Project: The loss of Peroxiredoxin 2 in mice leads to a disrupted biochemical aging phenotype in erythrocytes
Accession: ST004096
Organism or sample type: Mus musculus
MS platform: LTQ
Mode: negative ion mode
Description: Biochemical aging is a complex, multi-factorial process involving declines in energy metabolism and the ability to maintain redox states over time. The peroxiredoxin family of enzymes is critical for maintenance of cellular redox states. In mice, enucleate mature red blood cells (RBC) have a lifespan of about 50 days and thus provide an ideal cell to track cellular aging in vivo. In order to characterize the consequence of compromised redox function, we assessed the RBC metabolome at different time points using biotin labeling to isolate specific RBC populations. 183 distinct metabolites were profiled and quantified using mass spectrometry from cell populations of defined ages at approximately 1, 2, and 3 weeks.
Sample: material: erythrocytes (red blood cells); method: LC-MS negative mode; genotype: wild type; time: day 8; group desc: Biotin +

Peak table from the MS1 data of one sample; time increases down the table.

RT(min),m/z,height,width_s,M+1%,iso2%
0.11,246.4,1.4e3,2,-,-
0.16,222.3,1.6e3,4,-,-
0.18,245.0,1.3e3,7,-,-
0.20,156.4,3.6e3,15,-,-
0.20,316.5,1.6e3,18,-,-
0.20,295.1,1.4e3,10,-,-
0.30,182.3,2.9e3,28,-,-
0.35,244.3,1.4e3,5,-,-
0.40,120.3,3.1e3,16,-,-
0.44,244.9,1.6e3,12,-,-
0.48,328.4,1.4e3,6,-,-
0.49,195.0,6.2e3,8,-,-
0.50,117.1,1.1e4,8,-,-
0.50,316.7,1.9e3,9,-,-
0.52,118.1,2.3e3,9,-,-
0.52,294.9,1.4e3,6,-,-
0.53,481.0,1.4e3,3,-,-
0.53,342.9,3.3e3,3,-,-
0.53,287.0,2.5e3,5,22,-
0.53,325.0,2.0e3,4,-,-
0.53,552.9,1.7e3,3,-,-
0.53,345.0,1.4e3,2,-,-
0.54,805.2,2.7e3,1,-,-
0.54,324.8,2.1e3,4,-,-
0.54,590.6,1.3e3,2,-,-
0.54,842.1,1.3e3,3,-,-
0.55,604.7,7.8e3,2,19,-
0.55,279.2,2.6e3,4,-,-
0.55,154.1,2.6e3,3,-,-
0.55,796.5,2.5e3,3,11,-
0.55,316.3,1.7e3,2,-,-
0.55,870.5,1.7e3,2,-,-
0.55,843.0,1.5e3,2,-,-
0.56,432.9,8.6e3,2,-,-
0.56,369.0,4.1e3,3,-,-
0.56,309.1,3.5e3,3,-,-
0.56,397.0,1.5e3,3,-,-
0.57,371.0,1.5e4,2,9,-
0.57,352.9,1.5e4,2,-,-
0.57,191.1,8.9e3,3,-,-
